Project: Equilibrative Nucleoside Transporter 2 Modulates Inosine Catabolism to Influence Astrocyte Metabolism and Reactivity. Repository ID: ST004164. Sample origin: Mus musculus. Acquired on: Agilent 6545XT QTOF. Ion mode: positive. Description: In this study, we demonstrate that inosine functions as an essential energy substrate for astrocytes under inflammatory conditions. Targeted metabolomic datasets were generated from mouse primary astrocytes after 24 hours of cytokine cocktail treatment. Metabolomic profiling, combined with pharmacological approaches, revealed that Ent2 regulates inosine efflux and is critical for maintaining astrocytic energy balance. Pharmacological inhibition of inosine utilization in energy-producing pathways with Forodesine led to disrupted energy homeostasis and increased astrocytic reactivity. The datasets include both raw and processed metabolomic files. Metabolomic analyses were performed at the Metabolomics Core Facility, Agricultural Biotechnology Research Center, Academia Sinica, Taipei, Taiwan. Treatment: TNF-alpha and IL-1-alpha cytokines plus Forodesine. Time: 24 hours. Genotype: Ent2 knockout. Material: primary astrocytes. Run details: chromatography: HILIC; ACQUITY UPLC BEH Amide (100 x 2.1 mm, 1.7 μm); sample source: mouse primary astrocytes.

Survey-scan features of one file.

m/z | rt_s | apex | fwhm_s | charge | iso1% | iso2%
228.195 | 798 | 2.8e2 | 4 | - | - | -
329.157 | 798 | 2.7e2 | 4 | - | - | -
103.086 | 799 | 8.4e2 | 126 | - | - | -
391.284 | 799 | 3.9e2 | 24 | - | - | -
100.082 | 799 | 3.4e2 | 13 | - | - | -
98.072 | 800 | 3.6e2 | 11 | - | - | -
94.065 | 800 | 3.1e2 | 8 | - | - | -
95.086 | 801 | 9.4e2 | 136 | - | - | -
214.179 | 801 | 4.9e2 | 54 | - | - | -
110.096 | 802 | 4.1e2 | 20 | - | - | -
211.133 | 805 | 3.7e2 | 2 | - | - | -
155.107 | 806 | 3.6e2 | 21 | - | - | -
128.071 | 806 | 2.9e2 | 2 | - | - | -
98.071 | 806 | 3.3e2 | 3 | - | - | -
269.137 | 806 | 2.6e2 | 6 | - | - | -
288.289 | 807 | 4.4e2 | 90 | - | - | -
463.315 | 807 | 3.0e2 | 4 | - | - | -
112.076 | 807 | 3.2e2 | 3 | - | - | -
179.107 | 807 | 3.1e2 | 2 | - | - | -
165.091 | 808 | 3.0e2 | 4 | - | - | -
85.065 | 808 | 4.0e2 | 14 | - | - | -
157.086 | 808 | 3.3e2 | 12 | - | - | -
239.127 | 809 | 3.1e2 | 12 | - | - | -
449.358 | 810 | 2.7e2 | 6 | - | - | -
109.064 | 810 | 5.5e2 | 23 | - | - | -
152.070 | 810 | 4.7e2 | 102 | - | - | -
181.123 | 811 | 3.9e2 | 4 | - | - | -
108.044 | 811 | 3.7e2 | 6 | - | - | -
253.142 | 812 | 3.1e2 | 3 | - | - | -
184.180 | 813 | 3.0e2 | 3 | - | - | -
73.084 | 813 | 3.7e2 | 5 | - | - | -
128.071 | 814 | 3.1e2 | 4 | - | - | -
157.086 | 816 | 3.1e2 | 4 | - | - | -
108.081 | 816 | 2.6e2 | 5 | - | - | -
112.076 | 817 | 3.4e2 | 7 | - | - | -
100.082 | 818 | 3.9e2 | 20 | - | - | -
304.898 | 819 | 3.0e2 | 4 | - | - | -
250.987 | 819 | 2.6e2 | 4 | - | - | -
157.086 | 820 | 2.9e2 | 8 | - | - | -
118.122 | 821 | 3.9e2 | 14 | - | - | -
181.124 | 821 | 3.4e2 | 23 | - | - | -
202.105 | 822 | 2.9e2 | 10 | - | - | -
128.070 | 822 | 2.8e2 | 4 | - | - | -
85.065 | 823 | 3.0e2 | 5 | - | - | -
391.284 | 823 | 3.4e2 | 14 | - | - | -
253.227 | 823 | 3.3e2 | 9 | - | - | -
75.091 | 824 | 2.9e2 | 5 | - | - | -
213.992 | 824 | 2.5e2 | 4 | - | - | -
96.080 | 825 | 4.1e2 | 12 | - | - | -
141.091 | 826 | 3.8e2 | 10 | - | - | -
169.133 | 826 | 3.0e2 | 7 | - | - | -
176.874 | 826 | 2.7e2 | 4 | - | - | -
112.077 | 827 | 4.0e2 | 5 | - | - | -
118.122 | 827 | 3.6e2 | 7 | - | - | -
113.115 | 827 | 2.7e2 | 10 | - | - | -
55.054 | 828 | 3.2e2 | 12 | - | - | -
128.070 | 828 | 3.0e2 | 3 | - | - | -
139.094 | 829 | 3.7e2 | 27 | - | - | -
108.044 | 829 | 3.3e2 | 10 | - | - | -
425.362 | 829 | 2.4e2 | 4 | - | - | -
265.003 | 830 | 2.8e2 | 10 | - | - | -
124.076 | 831 | 5.1e2 | 12 | - | - | -
153.138 | 831 | 4.6e2 | 159 | - | - | -
143.117 | 833 | 5.9e2 | 45 | - | - | -
111.044 | 833 | 3.6e2 | 7 | - | - | -
155.070 | 834 | 3.4e2 | 14 | - | - | -
82.998 | 835 | 2.8e2 | 4 | - | - | -
96.080 | 836 | 3.4e2 | 17 | - | - | -
198.196 | 839 | 3.6e2 | 8 | - | - | -
112.076 | 839 | 3.0e2 | 2 | - | - | -
425.362 | 839 | 2.8e2 | 3 | - | - | -
391.284 | 839 | 2.7e2 | 4 | - | - | -
195.122 | 840 | 3.5e2 | 13 | - | - | -
118.122 | 841 | 3.2e2 | 7 | - | - | -
162.899 | 841 | 3.1e2 | 9 | - | - | -
222.113 | 842 | 4.4e2 | 40 | - | - | -
146.926 | 843 | 3.0e2 | 11 | - | - | -
153.138 | 844 | 4.0e2 | 23 | - | - | -
74.096 | 844 | 7.6e2 | 20 | - | - | -
174.161 | 844 | 2.7e2 | 4 | - | - | -
139.051 | 848 | 2.8e2 | 2 | - | - | -
184.180 | 849 | 3.4e2 | 9 | - | - | -
119.087 | 849 | 2.9e2 | 7 | - | - | -
195.122 | 850 | 3.3e2 | 4 | - | - | -
263.146 | 850 | 3.7e2 | 4 | - | - | -
485.428 | 850 | 2.8e2 | 5 | - | - | -
124.076 | 851 | 4.5e2 | 4 | - | - | -
107.086 | 852 | 3.1e2 | 6 | - | - | -
183.102 | 852 | 3.0e2 | 3 | - | - | -
156.139 | 853 | 3.6e2 | 13 | - | - | -
393.285 | 853 | 2.7e2 | 4 | - | - | -
82.065 | 854 | 4.1e2 | 8 | - | - | -
245.196 | 854 | 3.1e2 | 2 | - | - | -
93.070 | 855 | 3.4e2 | 7 | - | - | -
421.328 | 856 | 3.3e2 | 2 | - | - | -
152.070 | 857 | 3.5e2 | 14 | - | - | -
388.803 | 857 | 2.4e2 | 5 | - | - | -
184.180 | 858 | 3.1e2 | 5 | - | - | -
485.430 | 859 | 4.2e2 | 15 | - | - | -
169.085 | 859 | 3.4e2 | 8 | - | - | -
109.065 | 859 | 3.1e2 | 3 | - | - | -
137.097 | 860 | 3.0e2 | 3 | - | - | -
81.913 | 861 | 4.3e2 | 51 | - | - | -
82.914 | 861 | 3.2e2 | 9 | - | - | -
139.075 | 862 | 3.4e2 | 4 | - | - | -
91.054 | 862 | 2.4e2 | 3 | - | - | -
176.875 | 865 | 5.1e2 | 120 | - | - | -
98.072 | 865 | 2.7e2 | 3 | - | - | -
117.110 | 867 | 3.5e2 | 5 | - | - | -
399.347 | 867 | 2.7e2 | 4 | - | - | -
288.288 | 868 | 3.6e2 | 14 | - | - | -
146.926 | 869 | 3.5e2 | 23 | - | - | -
195.138 | 869 | 3.1e2 | 5 | - | - | -
153.138 | 871 | 3.4e2 | 9 | - | - | -
137.097 | 871 | 2.6e2 | 4 | - | - | -
393.285 | 871 | 2.9e2 | 5 | - | - | -
421.328 | 874 | 2.5e2 | 3 | - | - | -
101.060 | 875 | 3.3e2 | 13 | - | - | -
96.081 | 876 | 3.1e2 | 4 | - | - | -
184.180 | 877 | 3.2e2 | 8 | - | - | -
127.075 | 877 | 3.1e2 | 5 | - | - | -
393.286 | 878 | 3.8e2 | 12 | - | - | -
263.145 | 880 | 3.7e2 | 48 | - | - | -
153.091 | 880 | 3.4e2 | 3 | - | - | -
158.997 | 881 | 2.7e2 | 7 | - | - | -
421.328 | 882 | 3.0e2 | 21 | - | - | -
91.054 | 884 | 3.4e2 | 8 | - | - | -
93.070 | 884 | 2.7e2 | 12 | - | - | -
118.122 | 884 | 2.6e2 | 3 | - | - | -
184.180 | 884 | 2.6e2 | 3 | - | - | -
127.075 | 885 | 2.4e2 | 4 | - | - | -
101.060 | 885 | 4.3e2 | 6 | - | - | -
124.076 | 886 | 4.5e2 | 15 | - | - | -
104.071 | 886 | 4.0e2 | 5 | - | - | -
139.094 | 886 | 2.9e2 | 6 | - | - | -
139.050 | 886 | 3.6e2 | 15 | - | - | -
98.072 | 888 | 2.6e2 | 5 | - | - | -
183.102 | 889 | 3.0e2 | 10 | - | - | -
142.035 | 889 | 3.2e2 | 3 | - | - | -
70.065 | 890 | 3.0e2 | 5 | - | - | -
110.071 | 891 | 4.4e2 | 29 | - | - | -
122.096 | 891 | 3.5e2 | 12 | - | - | -
139.094 | 891 | 3.1e2 | 14 | - | - | -
162.899 | 891 | 4.5e2 | 59 | - | - | -
241.002 | 891 | 4.2e2 | 74 | - | - | -
77.038 | 892 | 3.4e2 | 6 | - | - | -
91.054 | 892 | 3.1e2 | 11 | - | - | -
225.132 | 893 | 3.0e2 | 4 | - | - | -
156.139 | 893 | 3.0e2 | 7 | - | - | -
127.075 | 894 | 3.3e2 | 3 | - | - | -
124.076 | 895 | 4.4e2 | 2 | - | - | -
153.138 | 895 | 4.2e2 | 30 | - | - | -
140.002 | 895 | 3.0e2 | 8 | - | - | -
340.882 | 895 | 2.4e2 | 4 | - | - | -
109.101 | 896 | 4.3e2 | 32 | - | - | -
399.346 | 897 | 3.4e2 | 27 | - | - | -
195.138 | 897 | 3.0e2 | 9 | - | - | -
119.087 | 898 | 2.6e2 | 4 | - | - | -
118.122 | 899 | 2.8e2 | 9 | - | - | -
77.038 | 900 | 4.6e2 | 7 | - | - | -
393.285 | 900 | 3.2e2 | 10 | - | - | -
96.080 | 901 | 4.0e2 | 23 | - | - | -
217.104 | 901 | 3.4e2 | 6 | - | - | -
225.132 | 902 | 3.3e2 | 6 | - | - | -
101.008 | 902 | 2.7e2 | 4 | - | - | -
143.018 | 903 | 3.0e2 | 4 | - | - | -
184.180 | 905 | 3.7e2 | 10 | - | - | -
152.070 | 906 | 4.3e2 | 55 | - | - | -
98.072 | 906 | 4.2e2 | 9 | - | - | -
96.080 | 906 | 3.0e2 | 2 | - | - | -
184.920 | 906 | 2.5e2 | 7 | - | - | -
421.328 | 907 | 3.0e2 | 9 | - | - | -
79.054 | 909 | 2.5e2 | 5 | - | - | -
101.008 | 910 | 2.9e2 | 2 | - | - | -
91.054 | 912 | 3.2e2 | 7 | - | - | -
146.926 | 912 | 4.2e2 | 71 | - | - | -
217.103 | 913 | 3.1e2 | 8 | - | - | -
184.180 | 913 | 3.2e2 | 8 | - | - | -
143.019 | 913 | 3.1e2 | 6 | - | - | -
139.095 | 914 | 3.0e2 | 4 | - | - | -
139.050 | 914 | 3.5e2 | 8 | - | - | -
125.025 | 915 | 2.8e2 | 6 | - | - | -
118.122 | 915 | 2.8e2 | 8 | - | - | -
78.956 | 916 | 3.8e2 | 8 | - | - | -
162.899 | 918 | 3.9e2 | 28 | - | - | -
82.914 | 918 | 3.5e2 | 68 | - | - | -
399.346 | 920 | 3.6e2 | 21 | - | - | -
143.018 | 920 | 3.9e2 | 8 | - | - | -
139.094 | 920 | 3.0e2 | 5 | - | - | -
127.074 | 920 | 2.9e2 | 8 | - | - | -
225.131 | 921 | 3.1e2 | 9 | - | - | -
195.123 | 921 | 3.3e2 | 9 | - | - | -
96.080 | 922 | 3.5e2 | 16 | - | - | -
139.051 | 922 | 3.1e2 | 2 | - | - | -
217.104 | 922 | 2.7e2 | 6 | - | - | -
100.076 | 923 | 3.5e2 | 6 | - | - | -
156.139 | 924 | 3.4e2 | 3 | - | - | -
184.180 | 924 | 3.3e2 | 7 | - | - | -
142.035 | 925 | 3.8e2 | 28 | - | - | -
119.087 | 925 | 2.6e2 | 10 | - | - | -
155.070 | 926 | 2.7e2 | 4 | - | - | -
393.286 | 928 | 3.2e2 | 9 | - | - | -
180.979 | 929 | 3.7e2 | 14 | - | - | -
122.096 | 931 | 3.7e2 | 24 | - | - | -
195.138 | 931 | 3.7e2 | 5 | - | - | -
101.008 | 931 | 3.6e2 | 4 | - | - | -
263.145 | 931 | 2.8e2 | 5 | - | - | -
109.101 | 932 | 3.5e2 | 9 | - | - | -
143.018 | 933 | 3.6e2 | 4 | - | - | -
109.064 | 934 | 3.7e2 | 3 | - | - | -
139.051 | 935 | 2.5e2 | 5 | - | - | -
79.054 | 935 | 3.7e2 | 8 | - | - | -
118.122 | 936 | 3.3e2 | 5 | - | - | -
169.086 | 936 | 4.0e2 | 73 | - | - | -
93.070 | 936 | 3.9e2 | 30 | - | - | -
98.071 | 937 | 3.0e2 | 5 | - | - | -
195.122 | 938 | 3.2e2 | 12 | - | - | -
184.180 | 939 | 3.4e2 | 6 | - | - | -
195.138 | 939 | 2.7e2 | 4 | - | - | -
112.076 | 939 | 3.0e2 | 3 | - | - | -
104.071 | 940 | 3.2e2 | 17 | - | - | -
393.286 | 941 | 3.1e2 | 8 | - | - | -
96.080 | 943 | 3.9e2 | 9 | - | - | -
251.981 | 946 | 2.6e2 | 6 | - | - | -
139.051 | 946 | 3.1e2 | 7 | - | - | -
153.091 | 946 | 2.7e2 | 3 | - | - | -
91.054 | 947 | 3.4e2 | 8 | - | - | -
78.956 | 947 | 2.6e2 | 10 | - | - | -
122.096 | 948 | 3.0e2 | 7 | - | - | -
142.035 | 948 | 2.8e2 | 7 | - | - | -
195.137 | 948 | 3.9e2 | 6 | - | - | -
146.926 | 948 | 3.1e2 | 11 | - | - | -
391.284 | 951 | 3.1e2 | 9 | - | - | -
122.096 | 951 | 3.1e2 | 2 | - | - | -
393.286 | 952 | 2.7e2 | 5 | - | - | -
98.072 | 953 | 2.9e2 | 2 | - | - | -
79.054 | 954 | 3.2e2 | 3 | - | - | -
